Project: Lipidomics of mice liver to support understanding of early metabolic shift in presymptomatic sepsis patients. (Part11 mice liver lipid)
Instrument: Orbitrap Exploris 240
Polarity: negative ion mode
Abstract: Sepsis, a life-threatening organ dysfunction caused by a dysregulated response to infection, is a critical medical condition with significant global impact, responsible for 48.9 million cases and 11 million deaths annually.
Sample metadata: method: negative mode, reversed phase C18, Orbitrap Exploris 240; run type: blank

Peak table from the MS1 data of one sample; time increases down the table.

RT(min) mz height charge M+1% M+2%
19.68 271.921 4.1e4 - - -
19.70 221.903 4.4e4 - - -
19.70 642.836 3.7e4 - - -
19.70 207.837 3.1e4 - - -
19.70 590.902 3.0e4 - - -
19.70 220.871 2.5e4 - - -
19.71 447.917 3.8e4 - - -
19.71 692.848 3.8e4 - - -
19.71 504.884 3.7e4 - - -
19.71 424.833 3.4e4 - - -
19.71 205.988 3.0e4 - - -
19.71 417.899 2.8e4 - - -
19.71 300.920 2.6e4 - - -
19.72 815.792 4.8e4 - - -
19.72 654.798 4.3e4 - - -
19.72 518.823 3.9e4 - - -
19.73 274.982 4.9e4 - - -
19.73 495.849 3.7e4 - - -
19.74 722.786 4.6e4 - - -
19.74 656.812 3.8e4 - - -
19.74 400.926 3.3e4 - - -
19.74 680.837 3.2e4 - - -
19.74 303.939 2.9e4 - - -
19.74 271.228 2.7e4 - - -
19.74 861.786 2.5e4 - - -
19.75 529.146 5.2e4 - - -
19.75 515.131 5.1e4 - - -
19.75 318.952 3.8e4 - - -
19.75 488.886 3.7e4 - - -
19.75 583.118 3.4e4 - - -
19.75 438.874 2.6e4 - - -
19.76 802.816 5.4e4 - - -
19.76 365.140 4.9e4 - - -
19.76 588.827 4.4e4 - - -
19.76 574.849 3.7e4 - - -
19.76 386.860 3.0e4 - - -
19.76 322.904 2.8e4 - - -
19.77 735.843 4.5e4 - - -
19.77 844.800 4.2e4 - - -
19.77 327.921 3.0e4 - - -
